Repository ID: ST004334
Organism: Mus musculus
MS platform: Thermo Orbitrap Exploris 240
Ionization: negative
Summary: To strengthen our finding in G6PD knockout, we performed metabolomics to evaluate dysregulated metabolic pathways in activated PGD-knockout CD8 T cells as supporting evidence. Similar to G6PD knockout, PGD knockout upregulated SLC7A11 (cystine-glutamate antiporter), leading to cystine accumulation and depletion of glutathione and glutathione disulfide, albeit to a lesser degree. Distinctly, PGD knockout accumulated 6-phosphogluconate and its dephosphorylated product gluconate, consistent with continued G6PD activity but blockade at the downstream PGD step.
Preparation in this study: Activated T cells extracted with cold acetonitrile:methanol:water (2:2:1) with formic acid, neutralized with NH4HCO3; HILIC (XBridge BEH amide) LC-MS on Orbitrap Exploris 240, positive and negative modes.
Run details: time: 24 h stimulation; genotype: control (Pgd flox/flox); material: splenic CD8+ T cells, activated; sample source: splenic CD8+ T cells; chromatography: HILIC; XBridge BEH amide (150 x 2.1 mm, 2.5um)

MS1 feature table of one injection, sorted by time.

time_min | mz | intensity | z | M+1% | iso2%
2.43 | 203.144 | 1.1e5 | - | - | -
2.43 | 455.231 | 1.0e5 | - | - | -
2.43 | 581.049 | 1.0e5 | - | - | -
2.43 | 191.144 | 1.0e5 | - | - | -
2.43 | 186.906 | 8.5e4 | - | - | -
2.43 | 197.852 | 8.2e4 | - | - | -
2.43 | 359.012 | 7.6e4 | - | - | -
2.43 | 223.872 | 7.5e4 | - | - | -
2.43 | 195.139 | 6.5e4 | - | - | -
2.43 | 169.123 | 6.4e4 | - | - | -
2.45 | 397.152 | 4.9e5 | - | - | -
2.45 | 444.190 | 4.6e5 | 1 | 22 | -
2.45 | 328.285 | 4.4e5 | - | - | -
2.45 | 438.025 | 3.3e5 | - | - | -
2.45 | 295.122 | 3.1e5 | - | - | -
2.45 | 382.194 | 3.1e5 | - | - | -
2.45 | 335.222 | 2.6e5 | - | - | -
2.45 | 730.186 | 2.5e5 | - | - | -
2.45 | 407.227 | 2.2e5 | - | - | -
2.45 | 667.190 | 2.2e5 | - | - | -
2.45 | 299.044 | 2.2e5 | - | - | -
2.45 | 526.090 | 2.1e5 | - | - | -
2.45 | 533.406 | 2.0e5 | - | - | -
2.45 | 676.108 | 1.9e5 | 1 | 52 | 38
2.45 | 249.149 | 1.9e5 | - | - | -
2.45 | 334.089 | 1.8e5 | - | - | -
2.45 | 92.021 | 1.7e5 | - | - | -
2.45 | 591.251 | 1.6e5 | - | - | -
2.45 | 483.332 | 1.6e5 | - | - | -
2.45 | 349.102 | 1.2e5 | - | - | -
2.45 | 376.072 | 1.1e5 | - | - | -
2.45 | 461.101 | 1.1e5 | - | - | -
2.45 | 234.150 | 1.1e5 | - | - | -
2.45 | 93.019 | 1.1e5 | - | - | -
2.45 | 431.031 | 1.0e5 | - | - | -
2.45 | 479.373 | 9.3e4 | - | - | -
2.45 | 379.178 | 9.0e4 | - | - | -
2.45 | 311.223 | 6.6e4 | - | - | -
2.45 | 339.128 | 5.3e4 | - | - | -
2.45 | 340.925 | 5.1e4 | - | - | -
2.46 | 235.134 | 5.7e5 | 1 | 14 | -
2.46 | 361.185 | 5.0e5 | - | - | -
2.46 | 297.170 | 3.6e5 | - | - | -
2.46 | 209.094 | 3.5e5 | - | - | -
2.46 | 340.160 | 3.3e5 | - | - | -
2.46 | 323.171 | 3.1e5 | - | - | -
2.46 | 167.144 | 3.0e5 | - | - | -
2.46 | 602.089 | 3.0e5 | 1 | 40 | 35
2.46 | 154.063 | 2.2e5 | - | - | -
2.46 | 178.047 | 2.0e5 | - | - | -
2.46 | 489.306 | 1.9e5 | - | - | -
2.46 | 149.097 | 1.8e5 | - | - | -
2.46 | 219.138 | 1.6e5 | - | - | -
2.46 | 342.299 | 1.6e5 | - | - | -
2.46 | 416.021 | 1.5e5 | - | - | -
2.46 | 358.237 | 1.4e5 | - | - | -
2.46 | 389.075 | 1.3e5 | - | - | -
2.46 | 238.144 | 1.3e5 | - | - | -
2.46 | 357.099 | 1.3e5 | - | - | -
2.46 | 301.023 | 1.2e5 | - | - | -
2.46 | 245.895 | 1.2e5 | - | - | -
2.46 | 99.009 | 1.0e5 | - | - | -
2.46 | 227.129 | 9.6e4 | - | - | -
2.46 | 279.196 | 8.4e4 | - | - | -
2.46 | 183.139 | 7.7e4 | - | - | -
2.46 | 254.140 | 7.7e4 | - | - | -
2.46 | 370.294 | 6.8e4 | - | - | -
2.46 | 283.155 | 6.2e4 | - | - | -
2.46 | 373.294 | 5.2e4 | - | - | -
2.48 | 301.166 | 4.6e5 | - | - | -
2.48 | 452.071 | 3.0e5 | - | - | -
2.48 | 507.030 | 1.8e5 | - | - | -
2.48 | 307.176 | 1.4e5 | - | - | -
2.48 | 241.181 | 1.3e5 | - | - | -
2.48 | 299.081 | 1.2e5 | - | - | -
2.48 | 225.007 | 1.2e5 | - | - | -
2.48 | 482.175 | 1.2e5 | - | - | -
2.48 | 263.150 | 1.2e5 | - | - | -
2.48 | 386.326 | 1.1e5 | - | - | -
2.48 | 300.025 | 1.0e5 | - | - | -
2.48 | 588.037 | 1.0e5 | - | - | -
2.48 | 463.305 | 1.0e5 | - | - | -
2.48 | 461.290 | 9.4e4 | - | - | -
2.48 | 249.135 | 9.0e4 | - | - | -
2.48 | 432.153 | 9.0e4 | - | - | -
2.48 | 353.162 | 8.9e4 | - | - | -
2.48 | 345.299 | 8.7e4 | - | - | -
2.48 | 358.295 | 7.4e4 | - | - | -
2.50 | 415.305 | 4.3e5 | 1 | 24 | -
2.50 | 414.357 | 3.1e5 | 1 | 25 | -
2.50 | 325.133 | 2.7e5 | - | - | -
2.50 | 354.336 | 1.9e5 | - | - | -
2.50 | 209.154 | 1.9e5 | - | - | -
2.50 | 307.122 | 1.8e5 | - | - | -
2.50 | 236.075 | 1.8e5 | - | - | -
2.50 | 437.289 | 1.7e5 | - | - | -
2.50 | 225.149 | 1.3e5 | - | - | -
2.50 | 372.310 | 1.3e5 | - | - | -
2.50 | 193.087 | 1.3e5 | - | - | -
2.50 | 243.053 | 1.1e5 | - | - | -
